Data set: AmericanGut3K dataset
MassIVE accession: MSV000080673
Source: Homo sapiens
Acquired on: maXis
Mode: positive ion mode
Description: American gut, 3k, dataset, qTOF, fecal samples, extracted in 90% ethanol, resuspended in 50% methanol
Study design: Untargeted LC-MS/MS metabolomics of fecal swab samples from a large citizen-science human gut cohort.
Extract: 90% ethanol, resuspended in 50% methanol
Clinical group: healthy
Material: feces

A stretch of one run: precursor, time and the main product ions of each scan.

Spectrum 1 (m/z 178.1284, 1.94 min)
        mz          I
   91.0508        100
  119.0486         85
  120.0540         39

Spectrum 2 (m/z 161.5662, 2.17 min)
        mz          I
  100.0277         20
  100.9905         36
  114.9459         20
  116.9572         22
  126.0440        100
  128.0415         18
  137.0122         23
  139.0515         91
  145.0166         31
  148.0561         52
  155.0596         17

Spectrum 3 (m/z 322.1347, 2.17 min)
        mz          I
  123.0769          4
  216.0628          4
  230.8539          4
  251.0827          4
  260.0769          5
  262.1352          7
  311.0133          5
  319.1373          7
  320.1368        100

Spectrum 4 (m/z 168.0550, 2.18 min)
        mz          I
   84.9583         10
   85.0023          2
  107.0252          2
  125.9857          5
  126.0460          2
  139.0526          4
  146.0412          5
  148.0592         13
  150.9652          3
  151.0332          2
  157.0899          3
  162.0029          5
  163.0231          5
  168.0535        100

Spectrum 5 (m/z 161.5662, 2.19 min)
        mz          I
  100.0281         17
  100.9883         31
  113.0389         39
  127.0008          9
  127.9722         10
  137.0126         14
  138.0477         10
  138.9852          9
  139.0523        100
  139.9791         11
  145.0157         18
  146.0182         18
  147.0441          9
  148.0603         31

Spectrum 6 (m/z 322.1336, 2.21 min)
        mz          I
  262.1339         14
  319.1350          7
  320.1387        100

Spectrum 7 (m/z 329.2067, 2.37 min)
        mz          I
   89.0590         97
   90.0624          5
  133.0854        100
  134.0885          8
  177.1115         40
  178.1163          4
  221.1394          5
  239.1488          8
  283.1738          8
  327.2012         87

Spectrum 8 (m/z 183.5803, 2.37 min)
        mz          I
   97.9714         10
  113.9593          4
  126.0439         17
  127.0437          6
  135.0455          5
  139.0511         88
  141.9572          5
  145.0144          5
  148.0569          5
  159.9685         23
  161.0650        100
  163.0279         20
  167.0626          5
  181.0380          8

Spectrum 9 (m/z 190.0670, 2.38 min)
        mz          I
  126.0440         18
  127.0457          7
  135.1153          6
  139.0511         14
  145.0171          4
  146.0409          6
  148.0570          6
  152.0564          7
  161.0098          4
  161.0649         76
  163.0273          4
  178.9978          5
  181.0388          5
  190.0670        100

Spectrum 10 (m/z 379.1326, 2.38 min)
        mz          I
  145.0156          6
  180.0736          4
  189.0404          6
  205.0245          3
  207.0507          5
  222.0775          5
  227.9825          4
  251.0782          8
  273.2615          3
  277.0959          5
  295.1057          6
  319.1329         10
  377.1397         81
  379.1327        100

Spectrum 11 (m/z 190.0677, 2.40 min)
        mz          I
  126.0460          4
  139.0521         21
  147.0318          4
  148.0582          3
  161.0646         27
  163.0257          3
  165.9803          3
  168.0509          8
  173.0325          4
  177.0020          3
  181.0393          4
  190.0688        100

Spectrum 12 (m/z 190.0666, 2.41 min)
        mz          I
  100.9909          9
  126.0450          6
  133.0171          5
  138.9492          5
  150.0936          6
  165.9631         10
  167.0619          8
  167.9745          9
  168.0476         10
  168.9405         13
  177.0072          9
  188.1452          7
  190.0692        100

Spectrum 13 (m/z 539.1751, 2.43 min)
        mz          I
   97.1011          6
  133.0807          5
  147.0556          7
  162.0535          6
  226.9341          6
  281.0902          8
  322.8977          6
  353.2665          6
  363.1730          7
  384.7704          6
  419.2245         14
  420.2283         10
  437.2338          6
  539.1775        100

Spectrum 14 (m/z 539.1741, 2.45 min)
        mz          I
  128.9640          4
  193.9156          4
  264.9844          4
  326.9861          4
  327.1373          4
  419.2187          6
  435.2039          4
  437.2318          8
  452.8932          5
  478.4420          4
  482.9771          4
  498.5047          4
  523.2558          4
  539.1737        100

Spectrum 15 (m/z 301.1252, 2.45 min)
        mz          I
  109.1002          6
  112.0755          9
  134.0841          9
  142.0662          7
  163.1333          9
  202.1431          6
  223.0254          8
  237.9137          9
  279.0176         10
  282.1791          8
  285.1232          7
  292.1322          8
  299.2583         12
  301.1245        100

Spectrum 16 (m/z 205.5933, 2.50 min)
        mz          I
   92.0516          9
  113.0393          8
  118.9990          8
  139.0530         27
  145.0174         21
  148.0563         23
  160.0570          8
  161.0660        100
  163.0314         28
  174.0747         10
  181.0337          8
  183.0772         69
  189.0443         28
  196.0939         13

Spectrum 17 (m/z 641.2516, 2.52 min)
        mz          I
   89.0595         15
  133.0852         23
  156.0116          6
  177.1122          7
  271.0326         12
  371.2278        100
  372.2300         20

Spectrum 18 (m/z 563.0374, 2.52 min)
        mz          I
  156.0119          6
  271.0332         10
  293.0148        100
  294.0154         17
  295.0081         13
  311.0248          9
  481.2637         11

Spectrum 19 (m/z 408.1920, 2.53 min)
        mz          I
  349.1832         46
  350.1867          9
  408.1922        100

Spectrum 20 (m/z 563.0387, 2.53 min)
        mz          I
  271.0297          4
  293.0133        100
  294.0164         14
  295.0158         11
  311.0250          5
  363.0117          9
  481.2572         23
  482.2666          5

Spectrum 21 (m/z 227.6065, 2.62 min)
        mz          I
  126.0429          9
  139.0542          8
  142.9976          7
  161.0641         17
  163.0275         30
  174.0764          6
  183.0788         35
  189.0443         16
  205.0384          6
  205.0902        100
  206.0944         16
  207.0554         60
  208.0644          8
  225.0618         10

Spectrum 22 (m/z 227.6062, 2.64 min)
        mz          I
  139.0514          7
  145.0182         12
  148.0557         13
  161.0645         43
  162.0665          5
  163.0272         13
  182.0562          5
  183.0765         31
  189.0424         16
  197.1436          6
  205.0911        100
  206.0912         11
  207.0541         49
  225.0682         12

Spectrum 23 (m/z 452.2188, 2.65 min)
        mz          I
  393.2101         52
  394.2114          7
  395.2111          3
  452.2182        100

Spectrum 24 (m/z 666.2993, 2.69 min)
        mz          I
  133.0865          7
  206.9732          8
  418.0348          6
  421.2145          7
  421.9511          6
  430.0987          7
  496.5443          7
  502.5695          7
  569.2224         10
  569.3133        100
  570.3196         26
  628.3182          7
  648.2090          8
  648.3427          6

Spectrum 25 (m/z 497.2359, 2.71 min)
        mz          I
  119.0835          1
  189.8261          1
  341.0157          1
  373.1164          1
  379.6706          1
  415.9219          1
  424.1152          1
  451.1748          1
  477.0814          1
  481.1295          1
  495.2395         25
  497.2358        100

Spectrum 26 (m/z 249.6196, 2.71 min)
        mz          I
  139.0489         14
  145.0189         20
  148.0564          8
  161.0654         32
  163.0298         11
  174.0729          6
  181.0385          6
  183.0784         14
  189.0418         10
  205.0917         37
  207.0552         51
  227.1046        100
  228.1103          6
  233.0687         33

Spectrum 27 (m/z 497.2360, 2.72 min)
        mz          I
  495.2408         26
  497.2361        100

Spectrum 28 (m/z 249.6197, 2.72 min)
        mz          I
   89.0593          8
  139.0524         17
  145.0189         15
  161.0653         32
  163.0302         28
  174.0698          6
  181.0378          7
  183.0776         22
  189.0455         14
  205.0933         33
  207.0535         46
  225.0658         12
  227.1041        100
  233.0692         12

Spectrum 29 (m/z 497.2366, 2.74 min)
        mz          I
  437.2352         13
  495.2417        100
  497.2367         22

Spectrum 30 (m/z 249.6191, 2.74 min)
        mz          I
  100.9880          7
  139.0508          8
  145.0185         10
  161.0667         22
  163.0278         30
  181.0423         14
  183.0749         10
  189.0427         22
  196.0841         13
  205.0926         27
  207.0543         31
  227.1047        100
  227.1475          6
  233.0713         30
